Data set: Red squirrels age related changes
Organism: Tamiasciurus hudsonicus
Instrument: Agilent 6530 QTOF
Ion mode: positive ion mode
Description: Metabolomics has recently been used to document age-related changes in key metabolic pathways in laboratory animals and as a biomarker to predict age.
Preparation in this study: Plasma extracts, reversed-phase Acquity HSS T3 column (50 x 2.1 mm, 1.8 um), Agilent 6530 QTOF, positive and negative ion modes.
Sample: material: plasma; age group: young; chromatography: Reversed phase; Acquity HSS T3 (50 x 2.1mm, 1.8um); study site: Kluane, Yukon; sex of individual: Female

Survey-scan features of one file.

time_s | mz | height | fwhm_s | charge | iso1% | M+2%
1399 | 451.338 | 3.6e3 | 5 | - | - | -
1399 | 647.507 | 3.5e3 | 5 | - | - | -
1399 | 906.755 | 3.1e3 | 13 | - | - | -
1399 | 883.755 | 2.9e3 | 6 | 1 | 42 | -
1400 | 874.788 | 1.7e4 | 10 | 1 | 61 | -
1400 | 401.342 | 1.2e4 | 3 | 1 | 25 | -
1400 | 673.576 | 1.0e4 | 10 | - | - | -
1400 | 818.590 | 9.2e3 | 11 | 1 | 53 | -
1400 | 553.408 | 8.2e3 | 4 | 1 | 32 | -
1400 | 423.325 | 7.8e3 | 4 | - | - | -
1400 | 822.567 | 3.8e3 | 9 | - | - | -
1400 | 144.972 | 3.1e3 | 15 | - | - | -
1400 | 167.068 | 2.9e3 | 11 | - | - | -
1400 | 801.589 | 2.9e3 | 7 | 1 | 75 | -
1400 | 930.769 | 2.9e3 | 9 | - | - | -
1400 | 873.761 | 2.7e3 | 10 | - | - | -
1400 | 898.775 | 2.6e3 | 12 | - | - | -
1401 | 902.813 | 5.3e3 | 8 | - | - | -
1401 | 667.617 | 2.9e3 | 9 | - | - | -
1401 | 185.108 | 3.8e3 | 10 | - | - | -
1401 | 708.470 | 3.3e3 | 4 | 2 | 69 | -
1402 | 343.261 | 1.4e4 | 3 | 1 | 22 | -
1402 | 606.453 | 1.3e4 | 4 | 1 | 38 | 11
1402 | 180.117 | 1.0e4 | 3 | 2 | 26 | -
1402 | 686.453 | 4.5e3 | 4 | 2 | 73 | -
1402 | 628.445 | 2.9e3 | 5 | - | - | -
1402 | 483.348 | 2.6e3 | 5 | - | - | -
1402 | 664.439 | 6.7e3 | 3 | 2 | 72 | -
1402 | 421.327 | 2.7e3 | 4 | - | - | -
1402 | 661.959 | 2.6e3 | 3 | - | - | -
1403 | 642.426 | 9.1e3 | 3 | 2 | 68 | -
1403 | 639.947 | 3.2e3 | 3 | 2 | 101 | -
1403 | 620.413 | 9.7e3 | 3 | 2 | 64 | -
1403 | 617.932 | 3.8e3 | 3 | 2 | 64 | -
1404 | 598.401 | 1.1e4 | 3 | 2 | 61 | -
1404 | 155.112 | 9.5e3 | 2 | 2 | 21 | -
1404 | 290.239 | 7.5e3 | 3 | 2 | 39 | -
1404 | 271.263 | 7.3e3 | 3 | 1 | 20 | -
1404 | 196.136 | 5.9e3 | 3 | - | - | -
1404 | 517.339 | 4.4e3 | 2 | - | - | -
1404 | 595.919 | 4.2e3 | 3 | 2 | 68 | -
1404 | 293.245 | 3.7e3 | 3 | - | - | -
1404 | 310.751 | 3.1e3 | 2 | - | - | -
1404 | 576.389 | 1.1e4 | 3 | 2 | 63 | -
1404 | 772.552 | 9.1e3 | 7 | 1 | 53 | 33
1404 | 573.906 | 3.8e3 | 4 | 2 | 74 | -
1404 | 776.581 | 3.2e3 | 5 | - | - | -
1404 | 742.510 | 2.9e3 | 2 | - | - | -
1405 | 554.874 | 6.0e3 | 3 | 2 | 49 | -
1405 | 719.567 | 4.0e3 | 5 | 1 | 51 | -
1405 | 551.894 | 3.4e3 | 4 | 2 | 86 | -
1405 | 427.765 | 3.2e3 | 6 | - | - | -
1405 | 577.400 | 2.9e3 | 3 | - | - | -
1405 | 532.361 | 9.3e3 | 3 | 2 | 55 | -
1405 | 529.880 | 3.1e3 | 4 | 2 | 77 | -
1405 | 579.426 | 2.7e3 | 5 | - | - | -
1406 | 510.348 | 9.5e3 | 3 | 2 | 48 | -
1406 | 703.549 | 4.8e3 | 5 | 1 | 41 | 22
1406 | 669.476 | 4.7e3 | 5 | 1 | 47 | -
1406 | 585.379 | 4.4e3 | 4 | 1 | 35 | -
1406 | 507.869 | 3.1e3 | 3 | 2 | 56 | -
1406 | 898.589 | 3.1e3 | 4 | - | - | -
1406 | 488.337 | 7.4e3 | 3 | 2 | 54 | -
1406 | 583.396 | 3.4e3 | 4 | - | - | -
1406 | 437.270 | 3.0e3 | 4 | - | - | -
1407 | 466.324 | 6.0e3 | 2 | 2 | 54 | -
1407 | 419.319 | 5.0e3 | 11 | - | - | -
1407 | 527.375 | 3.5e3 | 5 | - | - | -
1407 | 395.313 | 3.1e3 | 4 | - | - | -
1407 | 906.752 | 3.0e3 | 7 | - | - | -
1407 | 902.814 | 6.2e3 | 4 | - | - | -
1407 | 931.735 | 5.4e3 | 6 | 1 | 65 | -
1407 | 143.030 | 4.7e3 | 86 | - | - | -
1407 | 899.754 | 2.6e3 | 7 | - | - | -
1408 | 865.641 | 3.9e3 | 4 | 1 | 53 | -
1408 | 444.309 | 3.6e3 | 3 | - | - | -
1408 | 464.378 | 3.1e3 | 14 | - | - | -
1408 | 540.822 | 4.8e3 | 4 | 1 | 31 | -
1408 | 571.400 | 4.2e3 | 4 | - | - | -
1408 | 821.595 | 4.0e3 | 4 | - | - | -
1408 | 822.580 | 3.4e3 | 3 | 1 | 53 | -
1409 | 661.530 | 1.1e4 | 4 | 1 | 39 | -
1409 | 777.575 | 3.9e3 | 4 | 1 | 56 | -
1409 | 798.566 | 7.0e3 | 10 | 1 | 58 | -
1409 | 733.546 | 5.5e3 | 4 | 1 | 50 | -
1409 | 691.540 | 4.9e3 | 4 | 1 | 46 | -
1410 | 316.253 | 1.2e4 | 3 | 2 | 48 | -
1410 | 319.260 | 5.8e3 | 4 | - | - | -
1410 | 689.533 | 4.2e3 | 4 | 1 | 52 | -
1410 | 594.450 | 1.2e4 | 4 | 1 | 40 | -
1410 | 718.504 | 5.8e3 | 3 | - | - | -
1411 | 423.347 | 8.5e3 | 3 | 1 | 35 | -
1411 | 493.353 | 8.3e3 | 2 | - | - | -
1411 | 645.490 | 4.7e3 | 3 | 1 | 39 | 32
1411 | 719.522 | 3.0e3 | 2 | - | - | -
1411 | 503.376 | 5.1e3 | 8 | - | - | -
1412 | 654.450 | 6.3e3 | 4 | - | - | -
1412 | 517.362 | 2.8e3 | 4 | - | - | -
1412 | 116.986 | 8.1e3 | 56 | - | - | -
1412 | 147.953 | 4.4e3 | 56 | - | - | -
1412 | 557.440 | 4.1e3 | 4 | - | - | -
1413 | 144.969 | 3.7e3 | 13 | - | - | -
1413 | 655.471 | 3.0e3 | 3 | - | - | -
1413 | 666.619 | 5.5e3 | 23 | - | - | -
1413 | 669.472 | 5.2e3 | 6 | 1 | 39 | -
1413 | 569.386 | 4.9e3 | 3 | 1 | 33 | -
1414 | 182.970 | 8.7e3 | 56 | - | - | -
1414 | 188.979 | 4.0e3 | 56 | - | - | -
1414 | 469.380 | 3.9e3 | 4 | - | - | -
1414 | 932.752 | 2.7e3 | 17 | - | - | -
1414 | 902.810 | 7.3e3 | 22 | - | - | -
1414 | 585.382 | 6.1e3 | 2 | - | - | -
1414 | 937.733 | 3.0e3 | 27 | 1 | 47 | 42
1414 | 608.463 | 2.7e3 | 4 | - | - | -
1414 | 158.012 | 2.7e3 | 57 | - | - | -
1415 | 167.010 | 7.1e3 | 47 | - | - | -
1415 | 736.537 | 4.0e3 | 4 | - | - | -
1415 | 529.387 | 1.6e4 | 4 | 1 | 35 | 12
1415 | 933.780 | 5.9e3 | 24 | - | - | -
1416 | 874.786 | 1.6e4 | 21 | - | - | -
1416 | 802.598 | 1.1e4 | 5 | 1 | 55 | 21
1416 | 455.319 | 6.0e3 | 8 | 1 | 41 | -
1416 | 824.579 | 4.7e3 | 7 | 1 | 68 | -
1416 | 909.775 | 3.8e3 | 24 | - | - | -
1416 | 421.334 | 3.4e3 | 5 | - | - | -
1416 | 479.375 | 3.2e3 | 5 | 1 | 37 | -
1416 | 64.016 | 3.2e3 | 24 | - | - | -
1416 | 784.584 | 3.0e3 | 8 | 1 | 56 | -
1416 | 951.745 | 2.7e3 | 30 | - | - | -
1416 | 707.570 | 1.3e4 | 4 | 1 | 48 | -
1416 | 947.734 | 1.3e4 | 3 | 1 | 65 | 25
1416 | 717.557 | 7.3e3 | 5 | 1 | 56 | 27
1416 | 271.680 | 5.7e3 | 4 | - | - | -
1416 | 723.505 | 5.4e3 | 4 | - | - | -
1416 | 185.988 | 4.8e3 | 56 | - | - | -
1416 | 912.607 | 3.6e3 | 3 | 1 | 52 | -
1416 | 930.776 | 3.2e3 | 22 | - | - | -
1416 | 565.308 | 3.2e3 | 4 | - | - | -
1416 | 729.558 | 2.9e3 | 7 | - | - | -
1416 | 251.166 | 2.9e3 | 4 | - | - | -
1416 | 92.967 | 2.6e3 | 56 | - | - | -
1417 | 756.560 | 5.7e3 | 3 | 1 | 47 | 42
1417 | 155.003 | 4.1e3 | 41 | - | - | -
1417 | 900.788 | 3.6e3 | 6 | - | - | -
1417 | 734.572 | 3.0e3 | 3 | 1 | 75 | -
1417 | 373.261 | 2.7e3 | 5 | - | - | -
1417 | 98.962 | 4.8e3 | 42 | - | - | -
1417 | 185.108 | 4.0e3 | 18 | - | - | -
1417 | 892.732 | 3.1e3 | 41 | - | - | -
1417 | 170.984 | 2.8e3 | 25 | - | - | -
1418 | 127.957 | 1.3e4 | 61 | - | - | -
1418 | 595.432 | 8.6e3 | 8 | 1 | 36 | 21
1418 | 425.340 | 6.2e3 | 3 | - | - | -
1418 | 567.372 | 5.3e3 | 4 | - | - | -
1418 | 931.752 | 4.3e3 | 11 | - | - | -
1418 | 113.976 | 4.0e3 | 40 | - | - | -
1418 | 463.379 | 3.9e3 | 10 | - | - | -
1418 | 139.984 | 3.9e3 | 56 | - | - | -
1418 | 385.348 | 3.1e3 | 4 | 1 | 41 | -
1418 | 393.300 | 2.7e3 | 7 | - | - | -
1419 | 517.389 | 7.9e3 | 7 | 1 | 37 | -
1419 | 555.406 | 3.2e3 | 2 | - | - | -
1419 | 159.000 | 2.9e3 | 47 | - | - | -
1419 | 850.693 | 2.6e3 | 14 | - | - | -
1419 | 174.958 | 9.4e3 | 61 | - | - | -
1420 | 357.250 | 1.4e4 | 4 | 2 | 46 | -
1420 | 727.540 | 4.0e3 | 4 | 1 | 53 | -
1420 | 900.771 | 3.6e3 | 2 | - | - | -
1420 | 167.070 | 3.1e3 | 8 | - | - | -
1420 | 386.751 | 3.1e3 | 5 | 2 | 58 | -
1420 | 687.549 | 1.1e4 | 6 | 1 | 56 | 17
1420 | 705.556 | 9.7e3 | 4 | 1 | 43 | -
1420 | 709.530 | 3.9e3 | 3 | 1 | 47 | -
1420 | 129.978 | 3.8e3 | 56 | - | - | -
1420 | 748.552 | 3.4e3 | 4 | - | - | -
1420 | 451.292 | 3.3e3 | 4 | - | - | -
1420 | 366.236 | 3.3e3 | 3 | - | - | -
1420 | 865.689 | 3.2e3 | 19 | - | - | -
1421 | 126.986 | 5.4e3 | 56 | - | - | -
1421 | 906.753 | 4.0e3 | 24 | - | - | -
1422 | 936.738 | 5.2e3 | 23 | - | - | -
1422 | 934.786 | 3.7e3 | 29 | - | - | -
1422 | 608.998 | 3.6e3 | 66 | - | - | -
1422 | 142.990 | 8.5e3 | 56 | - | - | -
1422 | 521.361 | 8.2e3 | 4 | 1 | 43 | -
1422 | 505.393 | 8.1e3 | 4 | 1 | 36 | -
1422 | 630.451 | 6.8e3 | 5 | - | - | -
1422 | 176.953 | 5.8e3 | 56 | - | - | -
1422 | 144.970 | 3.6e3 | 14 | - | - | -
1422 | 305.019 | 3.2e3 | 53 | - | - | -
1422 | 167.067 | 3.1e3 | 27 | - | - | -
1422 | 749.529 | 2.7e3 | 8 | - | - | -
1423 | 521.367 | 6.2e3 | 4 | - | - | -
1423 | 133.930 | 5.1e3 | 42 | - | - | -
1423 | 891.731 | 4.3e3 | 23 | - | - | -
1423 | 214.988 | 4.2e3 | 61 | - | - | -
1423 | 135.926 | 3.7e3 | 42 | - | - | -
1423 | 323.710 | 3.1e3 | 4 | - | - | -
1423 | 539.377 | 1.6e4 | 3 | 1 | 33 | -
1423 | 800.581 | 8.3e3 | 5 | 1 | 56 | -
